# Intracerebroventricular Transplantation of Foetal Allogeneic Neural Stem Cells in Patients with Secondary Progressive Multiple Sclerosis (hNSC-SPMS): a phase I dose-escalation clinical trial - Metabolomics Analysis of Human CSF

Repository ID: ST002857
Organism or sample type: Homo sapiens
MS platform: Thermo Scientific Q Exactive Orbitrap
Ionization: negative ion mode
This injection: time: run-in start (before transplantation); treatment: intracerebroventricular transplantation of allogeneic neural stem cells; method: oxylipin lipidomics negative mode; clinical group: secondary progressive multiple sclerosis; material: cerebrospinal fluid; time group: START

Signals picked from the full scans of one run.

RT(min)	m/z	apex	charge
3.46	162.8925	1.1e5	-
3.46	302.9846	5.9e4	-
3.46	265.1422	4.4e4	-
3.46	131.0336	3.3e4	-
3.46	408.9716	3.1e4	-
3.46	155.0702	3.0e4	-
3.46	135.0551	2.7e4	-
3.46	173.0296	2.6e4	-
3.46	169.0497	2.4e4	-
3.46	113.9876	2.2e4	-
3.47	243.1600	2.1e5	-
3.47	111.0074	2.9e4	-
3.47	299.1863	2.9e4	-
3.47	130.0496	2.8e4	-
3.47	132.0442	2.4e4	-
3.47	144.0442	2.2e4	-
3.47	581.1405	2.6e5	-
3.47	494.1097	7.1e4	1
3.47	594.1227	7.1e4	-
3.47	166.9232	3.5e4	-
3.47	213.1130	3.1e4	-
3.47	584.1386	3.0e4	-
3.47	279.9079	2.7e4	-
3.47	113.0230	2.4e4	-
3.47	128.0704	2.3e4	-
3.47	119.0601	2.1e4	-
3.47	214.1527	2.1e4	-
3.47	197.1172	2.1e4	-
3.47	168.0656	2.0e4	-
3.47	178.9481	1.9e4	-
3.48	162.0185	4.9e4	-
3.48	102.9321	3.7e4	-
3.48	646.1313	2.7e4	-
3.48	423.9353	2.7e4	-
3.48	148.9789	2.6e4	-
3.48	522.0831	2.5e4	-
3.48	671.0997	2.0e4	-
3.48	223.1444	1.9e4	-
3.48	656.1602	1.7e5	-
3.48	346.0540	9.5e4	-
3.48	112.9978	2.6e4	-
3.48	101.0230	2.6e4	-
3.48	167.0437	2.4e4	-
3.48	114.0183	2.2e4	-
3.48	135.0286	2.2e4	-
3.48	147.9565	2.1e4	-
3.49	161.8930	4.4e4	-
3.49	206.9721	2.5e4	-
3.49	226.9969	2.3e4	-
3.49	212.1286	2.3e4	-
3.49	255.1346	2.2e4	-
3.49	201.0375	5.9e4	-
3.49	127.0864	4.8e4	-
3.49	283.1918	4.5e4	-
3.49	136.8922	2.9e4	-
3.49	273.0979	2.1e4	-
3.50	124.0503	3.0e4	-
3.50	309.0832	2.3e4	-
3.50	113.0594	2.0e4	-
3.51	152.0705	2.6e4	-
3.51	247.1697	2.5e4	-
3.51	207.9308	2.2e4	-
3.51	187.9409	2.1e4	-
3.51	230.9133	2.0e4	-
3.51	193.0976	2.0e4	-
3.51	373.0449	2.7e5	-
3.51	187.1331	9.4e4	-
3.51	270.2073	8.6e4	-
3.51	498.0931	6.3e4	-
3.51	178.9768	6.1e4	-
3.51	285.1263	3.7e4	-
3.51	194.0484	2.6e4	-
3.51	134.8639	2.0e4	-
3.52	118.9255	5.7e4	-
3.52	139.0501	2.4e4	-
3.52	445.2961	2.4e4	-
3.52	239.9030	2.2e4	-
3.52	152.9774	3.5e4	-
3.52	231.9315	2.7e4	-
3.52	127.0381	2.7e4	-
3.52	131.0602	1.9e4	-
3.53	190.9276	2.3e4	-
3.53	128.0704	2.1e4	-
3.53	160.9976	2.1e4	-
3.53	190.0977	2.0e4	-
3.53	227.1283	3.8e4	-
3.53	199.9404	3.5e4	-
3.54	249.9780	1.4e5	-
3.54	136.8934	3.2e4	-
3.54	146.9375	2.8e4	-
3.55	180.9724	6.8e4	-
3.55	235.9257	3.7e4	-
3.55	255.1602	3.5e4	-
3.55	303.9885	7.5e4	-
3.55	376.0242	3.1e4	-
3.56	289.9367	8.9e4	-
3.56	447.0822	3.1e4	-
3.56	209.1175	2.5e4	-
3.56	103.9188	2.3e4	-
3.56	149.0709	5.5e4	-
3.56	431.2646	3.6e4	-
3.57	191.1071	4.3e4	-
3.57	235.9438	2.9e4	-
3.58	459.2025	8.3e4	1
3.58	573.1087	3.7e4	-
3.58	318.0370	2.1e4	-
3.58	211.1332	6.6e4	-
3.59	292.9950	4.1e4	-
3.59	208.9758	3.1e4	-
3.59	225.3592	2.8e4	-
3.59	505.0928	2.7e4	-
3.59	583.1100	2.7e4	-
3.59	229.0013	2.0e4	-
3.59	659.1568	1.9e4	-
3.59	515.1213	1.5e5	1
3.59	222.6841	1.1e5	-
3.59	238.6779	5.2e4	-
3.59	229.1801	3.9e4	-
3.59	132.0555	3.0e4	-
3.59	236.9118	2.3e4	-
3.60	223.3756	2.5e5	-
3.60	351.0343	1.7e5	1
3.60	239.4453	1.2e5	-
3.60	361.0633	5.0e4	-
3.60	225.3768	2.6e4	-
3.60	209.1540	2.2e4	-
3.60	177.0661	2.0e4	-
3.61	222.6791	1.8e5	-
3.61	315.0580	1.2e5	-
3.61	499.0897	9.0e4	-
3.61	193.9258	5.5e4	-
3.61	243.0176	3.3e4	-
3.61	405.0896	2.6e4	-
3.61	267.1603	2.1e4	-
3.61	317.0545	2.0e4	-
3.61	223.6767	2.6e4	-
3.62	221.0816	2.5e5	1
3.62	601.3229	8.5e4	1
3.62	325.2495	5.3e4	-
3.62	289.0690	4.3e4	-
3.62	127.0386	2.5e4	-
3.62	201.9402	2.1e4	-
3.63	223.3739	1.5e5	-
3.63	159.8928	7.1e4	-
3.63	239.4433	7.0e4	-
3.63	419.0508	4.4e4	1
3.63	125.0707	4.0e4	-
3.63	171.0190	3.2e4	-
3.63	427.0322	2.1e4	-
3.64	445.2960	1.8e5	1
3.64	513.2831	2.6e4	-
3.64	179.0704	2.4e4	-
3.64	384.9499	1.9e4	-
3.65	183.1131	2.7e4	-
3.65	168.0187	2.2e4	-
3.65	229.1077	2.1e4	-
3.65	167.0191	1.7e5	-
3.65	286.0643	6.3e4	-
3.65	287.0619	5.4e4	-
3.65	150.0118	5.3e4	-
3.65	150.9877	4.1e4	-
3.65	297.9929	2.1e4	-
3.65	449.1506	1.9e4	-
3.66	195.1383	2.9e5	1
3.66	225.1126	6.4e4	-
3.66	118.9255	5.3e4	-
3.66	307.1166	3.3e4	-
3.66	193.0861	3.0e4	-
3.66	251.1288	2.3e4	-
3.66	401.2542	2.0e4	-
3.66	243.1238	2.0e4	-
3.67	239.1284	1.9e5	1
3.67	199.1332	8.3e4	-
3.67	127.0386	2.7e4	-
3.67	583.2565	2.2e4	-
3.69	411.1579	5.3e4	-
3.69	311.0629	3.1e4	-
3.69	204.9398	3.0e4	-
3.69	309.1705	3.0e4	-
3.69	152.0706	2.1e4	-
3.69	269.1312	6.6e4	1
3.69	451.0224	3.8e4	1
3.70	249.1531	3.1e4	-
3.70	343.2124	2.1e4	-
3.71	273.1707	4.6e4	-
3.71	501.2044	4.4e4	1
3.72	118.9256	4.3e4	-
3.72	346.1770	2.6e4	-
3.72	223.3751	1.5e5	1
3.72	222.6840	8.7e4	-
3.72	239.4448	7.2e4	-
3.72	318.0368	2.2e4	-
3.72	458.1708	2.0e4	-
3.73	329.2333	1.7e5	1
3.73	558.1189	1.1e5	1
3.73	301.0056	8.9e4	-
3.73	345.2281	7.8e4	-
3.73	259.0130	7.6e4	-
3.73	503.2287	7.4e4	1
3.73	302.0223	5.0e4	-
3.73	323.2204	4.6e4	-
3.73	283.2643	4.4e4	-
3.73	238.6779	4.1e4	-
3.73	157.0496	2.8e4	-
3.73	256.2359	2.6e4	-
3.73	315.0214	2.5e4	-
3.73	302.0054	2.1e4	-
3.73	397.2208	2.0e4	-
3.73	552.1487	2.0e4	-
3.73	367.0291	1.8e5	1
3.73	282.9948	1.2e5	-
3.73	315.1368	1.2e5	1
3.73	241.0022	9.8e4	-
3.73	421.0843	6.6e4	-
3.73	243.0178	6.6e4	-
3.73	573.3644	6.0e4	-
3.73	208.9756	5.5e4	-
3.73	284.9742	4.5e4	-
3.73	309.0835	4.4e4	-
3.73	361.0632	4.3e4	-
3.73	116.9195	4.2e4	-
3.73	242.1757	3.7e4	-
3.73	669.4377	2.8e4	-
3.73	517.2438	2.4e4	-
3.73	554.1250	2.3e4	-
3.73	241.1074	2.3e4	-
3.73	221.1180	2.1e4	-
3.73	413.1550	2.0e4	-
3.74	357.0139	2.8e5	1
3.74	315.0579	1.5e5	-
3.74	351.0343	1.1e5	1
3.74	227.1649	8.0e4	1
3.74	405.0892	4.5e4	-
3.74	201.1126	4.1e4	-
3.74	316.0569	3.4e4	-
3.74	311.0628	3.2e4	-
3.74	220.1464	3.1e4	-
3.74	229.0010	2.7e4	-
3.74	626.1071	2.3e4	-
3.74	317.0544	2.0e4	-
3.75	236.1050	2.1e5	1
3.75	422.1902	1.5e5	1
3.75	221.1542	1.4e5	1
3.75	283.1104	1.3e5	1
3.75	361.1633	9.6e4	-
3.75	279.1273	8.1e4	-
3.75	281.1429	3.3e4	-
3.75	160.9726	2.4e4	-
3.75	411.0010	2.3e4	-
3.75	271.0128	2.0e4	-
3.75	129.0180	1.9e4	-
3.75	431.2648	3.6e4	-
3.75	431.2286	2.8e4	-
3.76	705.3283	2.9e5	1
3.77	695.2993	2.8e4	1
3.77	257.1757	2.5e5	1
3.77	467.2647	7.8e4	1
3.77	237.0436	7.1e4	-
3.77	445.2960	6.0e4	1
3.77	279.1579	4.4e4	-
3.77	253.0749	3.8e4	-
3.77	331.2491	2.0e4	-
3.77	365.0344	2.0e4	-
3.78	393.2282	6.1e4	1
3.78	315.1811	4.5e4	-
3.78	127.0387	2.4e4	-
3.80	343.2125	9.5e4	1
3.80	431.2188	5.6e4	-
3.80	341.2333	3.1e4	-
3.80	495.2604	2.0e4	-
3.80	237.1163	4.1e4	-
3.82	285.1343	1.4e5	1
3.82	223.3750	8.8e4	-
3.82	211.0605	3.6e4	-
3.82	327.1636	2.5e4	-
3.82	411.2386	2.2e4	-
3.83	375.0244	2.9e5	1
3.83	411.0011	2.6e4	-
3.83	127.0387	2.3e4	-
3.84	425.0533	7.6e4	-
3.84	365.0343	5.3e4	-
3.84	427.0499	3.7e4	-
3.84	315.1370	3.2e4	-
3.84	761.3549	2.4e4	-
3.84	431.0326	2.8e5	1
3.84	243.1964	1.0e5	1
3.85	195.0143	2.1e5	-
3.85	168.0187	2.0e5	1
3.85	209.0665	2.0e5	-
3.85	150.9877	1.5e5	-
3.85	255.2329	1.4e5	-
3.85	483.9982	1.0e5	1
3.85	137.0263	8.4e4	-
3.85	275.0364	7.6e4	-
3.85	387.9882	7.1e4	-
3.85	384.9498	6.7e4	-
3.85	285.5673	6.2e4	-
3.85	384.9901	5.8e4	-
3.85	211.0458	5.6e4	-
3.85	382.9491	5.0e4	-
3.85	449.0433	4.9e4	1
3.85	381.9502	4.5e4	-
3.85	289.0589	4.4e4	-
3.85	323.1840	4.3e4	-
3.85	353.0405	3.8e4	-
3.85	433.0118	3.6e4	-
3.85	284.5684	3.4e4	-
3.85	277.0333	3.3e4	-
3.85	329.0915	3.2e4	-
3.85	383.9500	3.2e4	-
3.85	157.1223	2.9e4	-
3.85	495.2999	2.8e4	-
3.85	495.2634	2.8e4	-
3.85	386.9525	2.5e4	-
3.85	238.6773	2.5e4	-
3.85	475.1972	2.5e4	-
3.85	196.0138	2.2e4	-
3.85	210.0660	2.2e4	-
3.86	378.9511	3.5e4	-
3.86	380.9490	2.7e4	-
3.86	624.0493	2.5e4	-
3.86	213.0252	2.5e4	-
3.86	351.0344	7.2e4	1
3.86	243.0178	3.2e4	-
3.86	405.0894	2.0e4	-
3.87	316.0569	2.8e5	-
3.87	317.0541	2.1e5	1
3.87	267.1238	6.5e4	-
3.87	449.0616	4.1e4	-
3.87	253.1808	2.6e4	-
3.87	585.2856	1.9e4	-
3.88	377.2577	8.0e4	-
3.88	197.1539	3.6e4	-
3.88	501.0516	3.4e4	-
3.88	455.2743	3.0e4	-
3.88	341.2807	2.4e4	-
3.89	241.1443	9.3e4	1
3.89	343.2965	4.8e4	-
3.89	281.1435	2.1e4	-
3.89	386.2912	4.3e4	-
3.89	411.0008	2.5e4	-
3.90	431.1838	2.6e5	1
3.90	211.0605	9.0e4	-
3.90	285.1342	7.3e4	-
3.90	311.0629	5.5e4	-
3.90	393.1049	3.0e4	-
3.90	421.1566	2.7e4	-
3.90	573.3645	1.9e4	-
3.91	223.3756	6.6e4	-
3.91	302.0047	2.5e5	-
3.91	303.0023	1.7e5	-
3.91	427.0324	1.4e5	1
3.91	368.9931	1.0e5	-
3.91	437.0611	9.2e4	1
3.91	228.9657	7.6e4	-
3.91	481.0875	3.7e4	-
3.91	343.0526	3.5e4	-
3.91	444.9953	2.7e4	-
3.91	271.0130	2.4e4	-
3.91	327.2176	2.4e4	-
3.91	355.0349	2.0e4	-
3.92	150.9877	1.7e5	-
3.92	439.0531	1.2e5	1
3.92	375.0598	1.0e5	-
3.92	224.0321	1.0e5	-
3.92	235.0072	5.9e4	-
3.92	211.0458	5.9e4	-
3.92	429.0471	5.7e4	-
3.92	150.0117	5.0e4	-
3.92	249.1491	4.0e4	-
3.92	225.1493	3.2e4	-
3.92	445.9940	2.6e4	-
3.92	304.0014	2.3e4	-
3.92	347.0112	2.1e4	-
3.92	249.9780	3.7e4	-
3.92	417.0716	2.9e4	-
3.92	243.1238	2.0e4	-
3.93	431.0326	3.0e5	1
3.93	447.0642	1.8e5	1
3.93	435.0820	6.5e4	-
3.93	479.1083	5.4e4	1
3.93	283.1551	3.9e4	-
3.94	282.9947	1.5e5	-
3.94	302.0223	8.7e4	-
3.94	335.0032	6.9e4	-
3.94	229.1440	6.6e4	-
3.94	313.2385	3.8e4	-
3.94	337.0001	3.5e4	-
3.94	303.0197	3.1e4	-
3.94	311.1861	3.0e4	-
3.94	283.9939	2.6e4	-
3.94	527.0204	2.1e5	1
3.94	436.9697	5.9e4	1
3.94	562.9972	2.7e4	-
3.94	595.0085	2.5e4	-
3.94	573.0266	2.0e4	-
3.95	271.1915	1.2e5	1
3.95	266.1034	9.2e4	-
3.96	358.9932	3.8e4	1
3.97	269.2122	1.6e5	1
